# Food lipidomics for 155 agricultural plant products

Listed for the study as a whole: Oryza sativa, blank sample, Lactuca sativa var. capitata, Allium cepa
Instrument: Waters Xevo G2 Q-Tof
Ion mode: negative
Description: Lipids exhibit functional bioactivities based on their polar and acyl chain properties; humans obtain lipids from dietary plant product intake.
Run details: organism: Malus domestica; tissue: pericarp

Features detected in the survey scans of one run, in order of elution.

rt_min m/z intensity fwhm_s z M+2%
9.03 107.025 1.1e2 2 - -
9.03 144.883 3.1e2 4 - -
9.03 136.055 1.9e2 1 - -
9.04 123.056 1.6e2 1 - -
9.04 201.956 1.2e2 2 - -
9.05 133.043 1.1e2 2 - -
9.05 300.211 2.4e2 4 - -
9.05 699.498 1.4e2 3 - -
9.06 199.808 3.6e2 2 - -
9.06 197.812 3.3e2 4 - -
9.06 124.056 1.8e2 2 - -
9.06 101.933 1.6e2 3 - -
9.07 669.448 1.9e2 2 - -
9.07 319.230 3.0e2 3 - -
9.08 144.884 3.8e2 2 - -
9.09 137.028 1.5e2 2 - -
9.09 224.909 1.1e2 3 - -
9.09 195.810 3.9e2 4 - -
9.09 219.847 3.2e2 3 - -
9.09 430.634 1.9e2 1 - -
9.09 148.054 1.4e2 2 - -
9.09 300.205 2.7e2 2 - -
9.09 134.035 1.5e2 4 - -
9.09 121.044 1.2e2 3 - -
9.10 322.710 4.2e2 2 - -
9.10 428.626 1.1e2 2 - -
9.10 324.713 4.2e2 3 - -
9.10 671.468 3.3e2 1 - -
9.10 159.979 2.2e2 1 - -
9.10 138.020 1.7e2 2 - -
9.11 144.879 2.4e2 3 - -
9.11 255.818 1.7e2 3 - -
9.11 147.031 1.2e2 2 - -
9.11 221.847 2.3e2 3 - -
9.12 142.884 2.6e2 7 - -
9.12 671.459 2.6e2 1 - -
9.13 226.895 1.3e2 1 - -
9.13 137.034 1.2e2 3 - -
9.14 106.043 2.5e2 2 - -
9.15 219.851 3.3e2 4 - -
9.15 115.004 2.1e2 3 - -
9.16 123.058 2.2e2 2 - -
9.16 101.936 1.9e2 3 - -
9.16 485.282 1.4e2 3 - -
9.16 284.760 1.1e2 1 - -
9.17 139.006 1.5e2 2 - -
9.17 130.992 9.8e1 2 - -
9.17 319.234 2.8e2 2 - -
9.17 122.036 1.6e2 2 - -
9.18 133.017 4.5e2 3 - -
9.18 144.882 3.2e2 3 - -
9.18 324.711 1.0e2 2 - -
9.19 159.974 3.4e2 3 - -
9.19 322.719 3.2e2 2 - -
9.19 322.709 3.0e2 3 - -
9.21 133.013 4.8e2 2 - -
9.22 669.437 1.4e2 2 - -
9.22 219.847 3.7e2 4 - -
9.23 199.808 3.1e2 2 - -
9.23 320.715 2.0e2 2 - -
9.23 195.815 4.6e2 2 - -
9.23 182.840 2.5e2 2 - -
9.23 974.803 2.1e2 2 - -
9.23 691.439 1.2e2 3 - -
9.24 106.042 2.0e2 8 - -
9.24 119.944 1.4e2 1 - -
9.24 121.040 1.1e2 2 - -
9.24 115.004 2.5e2 7 - -
9.26 219.849 3.4e2 2 - -
9.26 144.881 3.3e2 1 - -
9.26 147.034 1.5e2 3 - -
9.26 324.717 1.8e2 5 - -
9.26 975.807 1.6e2 7 - -
9.27 148.051 1.4e2 3 - -
9.27 221.846 3.0e2 4 - -
9.27 199.806 2.3e2 6 - -
9.28 130.041 1.0e2 2 - -
9.28 144.884 4.2e2 1 - -
9.28 320.718 3.1e2 3 - -
9.28 136.053 1.6e2 4 - -
9.29 322.717 3.4e2 2 - -
9.29 134.036 2.7e2 1 - -
9.29 142.885 2.4e2 5 - -
9.30 144.882 4.2e2 2 - -
9.31 223.842 1.2e2 1 - -
9.31 695.466 3.5e2 2 - -
9.31 974.806 1.9e2 2 - -
9.31 146.968 2.9e2 3 - -
9.31 159.981 1.4e2 3 - -
9.32 133.046 2.7e2 1 - -
9.32 696.457 1.4e2 2 - -
9.33 219.848 4.0e2 3 - -
9.33 197.813 4.4e2 2 - -
9.33 137.036 1.6e2 2 - -
9.33 877.819 1.2e2 2 - -
9.33 101.937 1.6e2 3 - -
9.34 144.884 3.9e2 2 - -
9.34 123.059 3.8e2 2 - -
9.34 226.900 1.6e2 4 - -
9.34 107.026 1.6e2 2 - -
